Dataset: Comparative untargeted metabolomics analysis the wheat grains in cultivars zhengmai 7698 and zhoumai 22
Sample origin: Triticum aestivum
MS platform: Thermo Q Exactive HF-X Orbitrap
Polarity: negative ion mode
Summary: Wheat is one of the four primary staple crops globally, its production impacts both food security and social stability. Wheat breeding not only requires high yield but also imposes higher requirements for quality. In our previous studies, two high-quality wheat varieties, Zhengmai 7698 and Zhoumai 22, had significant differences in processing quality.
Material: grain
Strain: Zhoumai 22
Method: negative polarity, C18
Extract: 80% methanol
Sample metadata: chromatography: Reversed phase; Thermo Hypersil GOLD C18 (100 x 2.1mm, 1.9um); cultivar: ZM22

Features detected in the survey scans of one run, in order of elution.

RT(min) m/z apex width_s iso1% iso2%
7.93 835.5211 1.5e6 47 - -
7.93 742.5402 1.4e6 61 - -
7.93 300.9917 1.4e6 9 - -
7.93 298.1563 1.3e6 9 - -
7.93 221.6728 1.3e6 5 - -
7.94 741.0607 3.6e6 6 26 -
7.94 599.0690 2.9e6 6 28 -
7.94 199.1334 2.3e6 5 - -
7.94 667.0571 1.8e6 6 - -
7.94 264.7253 1.4e6 6 - -
7.94 403.2468 1.3e6 4 - -
7.95 714.5533 8.3e6 28 44 -
7.95 800.5457 4.6e6 27 - -
7.96 896.5654 2.9e6 18 47 -
7.96 761.5621 1.8e6 28 - -
7.97 121.0283 7.2e6 61 - -
7.97 319.2277 2.6e6 5 - -
7.98 343.2277 2.1e6 6 22 -
7.98 771.5102 1.5e6 65 - -
7.98 415.1294 1.4e6 8 - -
8.00 283.2277 1.4e6 13 - -
8.01 269.2122 9.3e6 5 20 -
8.01 483.3117 5.0e6 4 31 -
8.01 337.1996 2.6e6 5 16 -
8.01 505.2941 1.3e6 4 - -
8.04 675.3603 5.2e6 5 34 10
8.04 789.3536 1.5e6 5 51 -
8.05 721.3661 6.7e6 5 39 11
8.05 459.2734 1.9e6 5 26 -
8.06 391.2856 4.5e6 5 29 -
8.08 257.2122 1.5e6 4 - -
8.10 160.9760 7.9e6 157 - -
8.11 500.2342 8.5e6 5 27 -
8.11 514.8934 6.6e6 121 - -
8.11 582.8810 5.5e6 64 - -
8.11 650.8687 3.8e6 64 - -
8.11 439.2852 2.4e6 5 29 -
8.11 401.1923 2.4e6 4 22 -
8.11 469.1792 1.5e6 5 - -
8.12 299.2228 1.7e6 10 20 -
